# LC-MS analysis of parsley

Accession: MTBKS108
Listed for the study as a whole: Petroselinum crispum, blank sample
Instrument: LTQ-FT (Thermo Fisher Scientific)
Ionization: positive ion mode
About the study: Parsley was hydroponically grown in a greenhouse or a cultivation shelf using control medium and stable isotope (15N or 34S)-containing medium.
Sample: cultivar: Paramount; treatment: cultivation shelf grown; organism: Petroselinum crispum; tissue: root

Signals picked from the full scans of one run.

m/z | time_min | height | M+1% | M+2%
750.987 | 62.17 | 6.5e4 | - | -
520.966 | 62.17 | 6.4e4 | - | -
425.288 | 62.17 | 6.4e4 | - | -
517.594 | 62.17 | 6.0e4 | - | -
562.155 | 62.17 | 5.8e4 | - | -
450.224 | 62.17 | 5.7e4 | - | -
747.866 | 62.17 | 5.5e4 | - | -
394.930 | 62.17 | 5.4e4 | - | -
327.557 | 62.17 | 5.4e4 | - | -
567.390 | 62.17 | 5.4e4 | - | -
614.271 | 62.17 | 5.4e4 | - | -
565.252 | 62.17 | 5.3e4 | - | -
670.712 | 62.17 | 5.2e4 | - | -
448.540 | 62.17 | 5.1e4 | - | -
220.438 | 62.17 | 5.1e4 | - | -
422.300 | 62.17 | 5.1e4 | - | -
570.419 | 62.17 | 4.9e4 | - | -
564.276 | 62.17 | 4.6e4 | - | -
566.549 | 62.17 | 4.5e4 | - | -
552.292 | 62.17 | 4.5e4 | - | -
558.128 | 62.17 | 4.3e4 | - | -
563.540 | 62.17 | 4.0e4 | - | -
565.957 | 62.17 | 3.7e4 | 73 | -
563.982 | 62.17 | 3.5e4 | - | -
574.617 | 62.17 | 3.4e4 | - | -
565.971 | 62.17 | 3.4e4 | 100 | -
563.393 | 62.17 | 3.3e4 | - | -
567.749 | 62.17 | 3.3e4 | - | -
565.899 | 62.17 | 2.9e4 | - | -
570.396 | 62.20 | 1.2e5 | - | -
483.721 | 62.20 | 1.2e5 | - | -
316.173 | 62.20 | 1.2e5 | - | -
419.201 | 62.20 | 1.1e5 | - | -
479.852 | 62.20 | 1.1e5 | - | -
519.587 | 62.20 | 1.1e5 | 58 | -
1353.994 | 62.20 | 1.0e5 | - | -
483.072 | 62.20 | 1.0e5 | - | -
566.315 | 62.20 | 9.7e4 | 50 | -
566.307 | 62.20 | 9.6e4 | 40 | -
516.233 | 62.20 | 9.5e4 | - | -
568.638 | 62.20 | 9.0e4 | - | -
394.911 | 62.20 | 8.7e4 | - | -
368.592 | 62.20 | 8.5e4 | - | -
671.965 | 62.20 | 8.3e4 | - | -
566.188 | 62.20 | 8.2e4 | 39 | -
841.127 | 62.20 | 8.0e4 | - | -
566.172 | 62.20 | 7.7e4 | 50 | -
451.070 | 62.20 | 7.3e4 | - | -
566.354 | 62.20 | 7.3e4 | 45 | -
566.346 | 62.20 | 7.0e4 | 56 | -
450.787 | 62.20 | 6.7e4 | - | -
570.379 | 62.20 | 6.7e4 | - | -
113.454 | 62.20 | 6.6e4 | - | -
566.157 | 62.20 | 6.5e4 | 54 | -
566.137 | 62.20 | 6.4e4 | 53 | -
690.217 | 62.20 | 6.2e4 | - | -
566.114 | 62.20 | 6.1e4 | 57 | -
954.877 | 62.20 | 6.1e4 | - | -
570.407 | 62.20 | 6.1e4 | - | -
480.172 | 62.20 | 5.5e4 | - | -
563.297 | 62.20 | 5.3e4 | - | -
519.962 | 62.20 | 5.2e4 | - | -
566.369 | 62.20 | 5.0e4 | - | -
1415.011 | 62.20 | 4.8e4 | - | -
565.606 | 62.20 | 4.7e4 | - | -
566.377 | 62.20 | 4.6e4 | - | -
359.736 | 62.20 | 4.6e4 | - | -
566.069 | 62.20 | 4.4e4 | 85 | -
566.049 | 62.20 | 4.3e4 | 145 | -
308.091 | 62.20 | 4.2e4 | - | -
113.252 | 62.20 | 4.2e4 | - | -
566.091 | 62.20 | 4.1e4 | 110 | -
566.077 | 62.20 | 3.9e4 | 76 | -
566.444 | 62.20 | 3.7e4 | - | -
518.215 | 62.20 | 3.7e4 | - | -
558.117 | 62.20 | 3.7e4 | - | -
567.180 | 62.20 | 3.4e4 | - | -
565.981 | 62.20 | 3.3e4 | 101 | -
640.292 | 62.20 | 3.2e4 | - | -
566.065 | 62.20 | 3.2e4 | - | -
565.923 | 62.20 | 3.0e4 | - | -
570.393 | 62.23 | 1.3e5 | - | -
460.746 | 62.23 | 8.0e4 | - | -
425.304 | 62.23 | 7.7e4 | - | -
368.599 | 62.23 | 6.4e4 | - | -
558.583 | 62.23 | 4.8e4 | - | -
559.887 | 62.23 | 4.7e4 | - | -
566.437 | 62.23 | 4.3e4 | - | -
558.137 | 62.23 | 4.1e4 | - | -
574.587 | 62.23 | 3.9e4 | - | -
564.424 | 62.23 | 3.2e4 | - | -
394.921 | 62.26 | 1.3e5 | - | -
262.217 | 62.26 | 1.1e5 | - | -
425.299 | 62.26 | 1.0e5 | - | -
460.741 | 62.26 | 8.8e4 | - | -
368.594 | 62.26 | 8.6e4 | - | -
584.265 | 62.26 | 6.7e4 | - | -
421.271 | 62.26 | 6.4e4 | - | -
566.133 | 62.26 | 5.1e4 | 66 | -
566.126 | 62.26 | 4.9e4 | - | -
274.102 | 62.26 | 4.6e4 | - | -
550.240 | 62.26 | 4.1e4 | - | -
567.304 | 62.26 | 3.8e4 | - | -
520.588 | 62.26 | 3.2e4 | - | -
502.639 | 62.29 | 1.3e5 | - | -
552.914 | 62.29 | 6.8e4 | - | -
316.173 | 62.29 | 4.6e4 | - | -
1105.705 | 62.31 | 6.3e4 | - | -
502.619 | 62.31 | 4.2e4 | - | -
262.215 | 62.39 | 4.9e4 | - | -
671.286 | 62.42 | 3.6e4 | - | -
580.375 | 62.45 | 4.9e4 | 36 | -
594.285 | 62.48 | 7.3e4 | 30 | -
725.290 | 62.51 | 4.8e4 | 38 | -
640.290 | 62.51 | 3.2e4 | 36 | -
741.283 | 62.60 | 5.7e4 | 35 | -
580.269 | 62.67 | 8.4e4 | 28 | 7
654.305 | 62.70 | 8.6e4 | 36 | -
614.320 | 62.79 | 3.3e4 | - | -
614.331 | 62.86 | 3.1e4 | - | -
796.289 | 62.90 | 1.0e5 | 37 | -
614.340 | 62.93 | 3.1e4 | - | -
628.289 | 63.03 | 6.0e4 | 30 | -
406.222 | 63.06 | 3.3e4 | 23 | -
614.311 | 63.18 | 3.3e4 | - | -
509.220 | 63.18 | 3.2e4 | 35 | -
552.882 | 63.18 | 2.9e4 | - | -
662.321 | 63.25 | 3.9e4 | 31 | -
352.238 | 63.25 | 3.7e4 | 28 | -
614.275 | 63.28 | 3.3e4 | - | -
834.395 | 63.28 | 3.3e4 | 48 | -
610.279 | 63.32 | 1.0e5 | 31 | 6
387.228 | 63.32 | 6.6e4 | 18 | -
614.292 | 63.32 | 3.3e4 | - | -
691.075 | 63.32 | 2.9e4 | - | -
582.284 | 63.58 | 5.6e4 | 25 | -
711.327 | 63.58 | 3.0e4 | - | -
816.315 | 63.62 | 4.3e4 | 38 | -
628.289 | 63.72 | 4.9e4 | 30 | -
566.239 | 63.72 | 3.5e4 | 34 | 7
614.316 | 63.72 | 3.0e4 | - | -
405.238 | 63.99 | 6.3e4 | 26 | -
577.239 | 64.34 | 4.9e4 | 28 | -
445.306 | 64.47 | 3.7e4 | - | -
614.330 | 64.47 | 3.2e4 | - | -
725.289 | 64.56 | 1.3e5 | 39 | 8
371.280 | 64.56 | 1.1e5 | 22 | -
241.159 | 64.56 | 5.0e4 | 20 | -
614.319 | 64.56 | 4.7e4 | - | -
552.891 | 64.56 | 4.2e4 | - | -
691.106 | 64.56 | 3.9e4 | - | -
759.371 | 64.56 | 3.8e4 | 32 | -
362.178 | 64.59 | 3.5e4 | 24 | -
273.131 | 64.59 | 3.3e4 | - | -
614.334 | 64.62 | 3.7e4 | - | -
360.235 | 64.66 | 5.0e4 | 21 | -
298.216 | 64.66 | 4.4e4 | 21 | -
614.310 | 64.69 | 4.4e4 | - | -
552.883 | 64.69 | 3.9e4 | - | -
691.096 | 64.69 | 3.7e4 | - | -
795.453 | 64.73 | 3.0e4 | 46 | 19
501.134 | 64.73 | 3.0e4 | 27 | -
439.357 | 64.76 | 5.9e4 | 33 | -
614.301 | 64.76 | 3.4e4 | - | -
611.281 | 65.31 | 4.0e4 | 32 | -
725.288 | 65.41 | 4.7e4 | 39 | 15
716.357 | 65.41 | 3.2e4 | 39 | -
469.189 | 65.68 | 7.7e4 | 25 | -
577.239 | 65.68 | 3.9e4 | 32 | -
638.274 | 65.68 | 3.1e4 | 34 | -
504.226 | 65.71 | 2.9e4 | 26 | -
451.244 | 65.85 | 3.9e4 | 26 | -
834.395 | 65.92 | 2.9e4 | 53 | -
670.300 | 65.99 | 1.1e5 | 34 | 6
628.289 | 65.99 | 4.7e4 | 27 | -
667.238 | 66.17 | 6.5e4 | 34 | 9
596.263 | 66.38 | 6.8e4 | 28 | 7
606.247 | 66.51 | 3.4e4 | 34 | -
716.357 | 66.58 | 6.4e4 | 36 | -
576.379 | 66.68 | 6.9e4 | 41 | 8
564.379 | 66.85 | 1.4e5 | 35 | 6
318.300 | 66.85 | 6.4e4 | 20 | -
536.242 | 66.88 | 9.1e4 | 29 | 6
627.222 | 66.92 | 2.9e4 | 38 | -
596.263 | 67.23 | 1.0e5 | 33 | 5
577.239 | 67.29 | 2.9e4 | 32 | -
614.310 | 67.33 | 3.0e4 | - | -
751.323 | 67.36 | 2.9e4 | 33 | -
614.295 | 67.39 | 3.2e4 | - | -
691.077 | 67.39 | 3.0e4 | - | -
637.315 | 67.42 | 5.2e4 | 14 | -
648.295 | 67.45 | 2.9e4 | 50 | -
614.331 | 67.49 | 3.6e4 | - | -
691.119 | 67.49 | 3.3e4 | - | -
614.322 | 67.52 | 3.1e4 | - | -
614.317 | 67.65 | 3.2e4 | - | -
1012.346 | 67.67 | 1.1e5 | 45 | 11
614.307 | 67.67 | 3.2e4 | - | -
361.248 | 67.77 | 6.4e4 | 22 | -
596.263 | 67.77 | 5.3e4 | 32 | -
217.049 | 67.80 | 3.4e4 | - | -
717.495 | 67.83 | 5.6e4 | 45 | -
592.374 | 67.86 | 7.3e4 | 34 | 10
575.223 | 67.93 | 3.1e4 | 54 | 72
593.234 | 67.96 | 8.8e4 | 30 | 5
609.229 | 67.96 | 3.4e4 | 34 | -
682.264 | 68.06 | 2.9e4 | 36 | -
944.521 | 68.13 | 3.3e4 | 54 | -
644.249 | 68.28 | 3.9e4 | 47 | 14
577.294 | 68.50 | 6.2e4 | 31 | 7
583.255 | 68.57 | 4.8e4 | 31 | -
564.237 | 68.67 | 4.4e4 | 25 | -
714.342 | 68.67 | 3.2e4 | 41 | -
403.222 | 68.70 | 3.7e4 | 31 | -
704.297 | 68.81 | 4.1e4 | 26 | -
328.284 | 68.91 | 5.1e4 | 13 | -
608.263 | 68.91 | 3.8e4 | 31 | -
580.268 | 69.05 | 3.4e4 | 29 | 7
622.261 | 69.21 | 3.1e4 | 32 | -
714.342 | 69.42 | 3.2e4 | 39 | -
437.264 | 69.52 | 1.0e5 | 22 | -
419.254 | 69.55 | 3.4e4 | 25 | -
548.242 | 69.59 | 3.3e4 | 27 | -
654.306 | 69.75 | 7.2e4 | 37 | 9
611.282 | 69.75 | 6.1e4 | 34 | 7
716.358 | 69.75 | 5.6e4 | 40 | 8
634.331 | 69.77 | 4.8e4 | 41 | -
648.296 | 69.84 | 4.5e4 | 41 | -
505.274 | 69.84 | 3.3e4 | 35 | -
637.316 | 69.87 | 5.7e4 | 19 | -
812.480 | 69.87 | 3.2e4 | 46 | 13
1183.569 | 70.01 | 3.7e4 | 66 | -
422.218 | 70.07 | 4.1e4 | - | -
674.484 | 70.13 | 6.4e4 | - | -
957.124 | 70.13 | 5.8e4 | - | -
308.091 | 70.13 | 5.2e4 | - | -
448.539 | 70.13 | 4.2e4 | - | -
1118.868 | 70.13 | 4.1e4 | - | -
908.514 | 70.13 | 3.3e4 | - | -
550.061 | 70.13 | 3.3e4 | - | -
691.125 | 70.16 | 1.3e5 | - | -
502.625 | 70.16 | 1.3e5 | - | -
1122.360 | 70.16 | 1.2e5 | - | -
847.068 | 70.16 | 1.1e5 | - | -
394.915 | 70.16 | 1.1e5 | - | -
502.638 | 70.16 | 1.1e5 | - | -
550.117 | 70.16 | 1.0e5 | 34 | -
518.838 | 70.16 | 1.0e5 | - | -
789.857 | 70.16 | 7.4e4 | - | -
479.851 | 70.16 | 7.1e4 | - | -
516.232 | 70.16 | 7.1e4 | - | -
517.593 | 70.16 | 6.3e4 | - | -
1466.350 | 70.16 | 6.3e4 | - | -
550.310 | 70.16 | 6.1e4 | 30 | -
550.318 | 70.16 | 5.9e4 | 31 | -
960.959 | 70.16 | 5.8e4 | - | -
460.751 | 70.16 | 5.7e4 | - | -
425.302 | 70.16 | 5.6e4 | - | -
550.325 | 70.16 | 5.4e4 | - | -
550.177 | 70.16 | 5.3e4 | 38 | -
550.332 | 70.16 | 5.1e4 | - | -
550.172 | 70.16 | 4.7e4 | - | -
550.188 | 70.16 | 4.7e4 | - | -
558.582 | 70.16 | 4.4e4 | - | -
450.788 | 70.16 | 4.4e4 | - | -
550.358 | 70.16 | 4.0e4 | - | -
550.107 | 70.16 | 3.9e4 | 67 | -
517.966 | 70.16 | 3.9e4 | - | -
127.336 | 70.16 | 3.9e4 | - | -
523.748 | 70.16 | 3.7e4 | - | -
1034.544 | 70.16 | 3.5e4 | - | -
550.375 | 70.16 | 3.5e4 | - | -
550.363 | 70.16 | 3.5e4 | - | -
550.145 | 70.16 | 3.2e4 | 71 | -
553.077 | 70.16 | 3.2e4 | - | -
550.347 | 70.16 | 3.2e4 | - | -
550.100 | 70.16 | 3.2e4 | 81 | -
550.133 | 70.16 | 3.1e4 | 88 | -
563.982 | 70.16 | 2.9e4 | - | -
550.151 | 70.16 | 2.9e4 | 79 | -
481.134 | 70.19 | 1.4e5 | - | -
518.464 | 70.19 | 1.3e5 | - | -
318.189 | 70.19 | 1.2e5 | - | -
839.164 | 70.19 | 1.2e5 | - | -
502.617 | 70.19 | 1.1e5 | - | -
613.692 | 70.19 | 1.1e5 | - | -
1125.873 | 70.19 | 1.1e5 | - | -
520.715 | 70.19 | 1.1e5 | - | -
846.072 | 70.19 | 1.0e5 | - | -
1343.879 | 70.19 | 9.2e4 | - | -
483.722 | 70.19 | 8.8e4 | - | -
1129.407 | 70.19 | 8.8e4 | - | -
394.920 | 70.19 | 8.7e4 | - | -
483.073 | 70.19 | 8.7e4 | - | -
1353.997 | 70.19 | 8.6e4 | - | -
481.779 | 70.19 | 8.5e4 | - | -
751.773 | 70.19 | 8.4e4 | - | -
518.090 | 70.19 | 8.4e4 | 46 | -
615.793 | 70.19 | 8.1e4 | - | -
480.492 | 70.19 | 8.0e4 | - | -
482.102 | 70.19 | 8.0e4 | - | -
560.759 | 70.19 | 7.9e4 | - | -
391.258 | 70.19 | 7.9e4 | - | -
1348.916 | 70.19 | 7.8e4 | - | -
564.720 | 70.19 | 7.7e4 | - | -
841.126 | 70.19 | 7.3e4 | - | -
425.289 | 70.19 | 7.2e4 | - | -
450.506 | 70.19 | 7.1e4 | - | -
561.634 | 70.19 | 7.0e4 | - | -
368.587 | 70.19 | 6.9e4 | - | -
368.591 | 70.19 | 6.7e4 | - | -
840.143 | 70.19 | 6.5e4 | - | -
460.737 | 70.19 | 6.1e4 | - | -
460.731 | 70.19 | 6.0e4 | - | -
480.813 | 70.19 | 5.9e4 | - | -
963.533 | 70.19 | 5.8e4 | - | -
559.886 | 70.19 | 5.5e4 | - | -
179.048 | 70.19 | 5.3e4 | - | -
551.292 | 70.19 | 5.2e4 | 41 | -
552.510 | 70.19 | 4.8e4 | - | -
480.171 | 70.19 | 4.8e4 | - | -
670.711 | 70.19 | 4.8e4 | - | -
520.967 | 70.19 | 4.7e4 | - | -
539.600 | 70.19 | 4.4e4 | - | -
327.557 | 70.19 | 4.4e4 | - | -
450.224 | 70.19 | 4.3e4 | - | -
537.575 | 70.19 | 4.0e4 | - | -
844.087 | 70.19 | 4.0e4 | - | -
564.277 | 70.19 | 4.0e4 | - | -
609.532 | 70.19 | 3.8e4 | - | -
539.608 | 70.19 | 3.8e4 | - | -
560.176 | 70.19 | 3.7e4 | - | -
1124.446 | 70.19 | 3.5e4 | - | -
551.301 | 70.19 | 3.3e4 | - | -
327.562 | 70.19 | 3.2e4 | - | -
777.448 | 70.19 | 3.0e4 | - | -
563.835 | 70.22 | 1.2e5 | - | -
502.631 | 70.22 | 1.2e5 | - | -
610.567 | 70.22 | 1.1e5 | - | -
554.261 | 70.22 | 1.1e5 | - | -
394.924 | 70.22 | 1.1e5 | - | -
519.587 | 70.22 | 8.8e4 | 58 | -
550.299 | 70.22 | 8.7e4 | 29 | 24
243.174 | 70.22 | 8.3e4 | - | -
845.078 | 70.22 | 8.1e4 | - | -
966.122 | 70.22 | 7.9e4 | - | -
559.450 | 70.22 | 7.8e4 | - | -
550.314 | 70.22 | 7.5e4 | 24 | -
550.321 | 70.22 | 7.4e4 | - | -
520.339 | 70.22 | 7.2e4 | - | -
546.338 | 70.22 | 6.7e4 | - | -
562.513 | 70.22 | 6.7e4 | - | -
550.205 | 70.22 | 6.3e4 | 30 | -
368.596 | 70.22 | 6.2e4 | - | -
460.743 | 70.22 | 6.1e4 | - | -
550.329 | 70.22 | 5.6e4 | - | -
1466.685 | 70.22 | 5.3e4 | - | -
554.227 | 70.22 | 5.1e4 | - | -
451.071 | 70.22 | 5.0e4 | - | -
475.221 | 70.22 | 4.8e4 | - | -
368.599 | 70.22 | 4.8e4 | - | -
449.942 | 70.22 | 4.8e4 | - | -
565.608 | 70.22 | 4.7e4 | - | -
550.343 | 70.22 | 4.6e4 | 43 | -
546.353 | 70.22 | 4.5e4 | - | -
551.282 | 70.22 | 4.3e4 | - | -
749.424 | 70.22 | 4.2e4 | - | -
487.227 | 70.22 | 4.2e4 | - | -
550.181 | 70.22 | 4.2e4 | 49 | -
220.440 | 70.22 | 4.0e4 | - | -
548.021 | 70.22 | 3.9e4 | - | -
550.052 | 70.22 | 3.8e4 | 88 | -
554.244 | 70.22 | 3.7e4 | - | -
550.167 | 70.22 | 3.6e4 | - | -
533.231 | 70.22 | 3.5e4 | - | -
550.079 | 70.22 | 3.4e4 | 62 | -
561.780 | 70.22 | 3.3e4 | - | -
550.371 | 70.22 | 3.1e4 | - | -
547.466 | 70.22 | 3.0e4 | - | -
550.093 | 70.22 | 2.9e4 | 62 | -
673.221 | 70.25 | 1.4e5 | - | -
550.119 | 70.25 | 1.3e5 | - | -
502.604 | 70.25 | 1.2e5 | - | -
550.394 | 70.25 | 1.1e5 | - | -
789.803 | 70.25 | 1.1e5 | - | -
550.217 | 70.25 | 8.4e4 | 26 | -
671.963 | 70.25 | 8.3e4 | - | -
921.431 | 70.25 | 8.2e4 | - | -
552.857 | 70.25 | 6.4e4 | - | -
425.294 | 70.25 | 5.9e4 | - | -
566.254 | 70.25 | 5.8e4 | - | -
368.581 | 70.25 | 5.5e4 | - | -
516.726 | 70.25 | 5.5e4 | - | -
318.186 | 70.25 | 4.5e4 | - | -
750.987 | 70.25 | 4.4e4 | - | -
546.325 | 70.25 | 4.2e4 | - | -
480.920 | 70.25 | 3.7e4 | - | -
404.209 | 70.25 | 3.4e4 | - | -
502.643 | 70.25 | 3.3e4 | - | -
243.174 | 70.25 | 3.2e4 | - | -
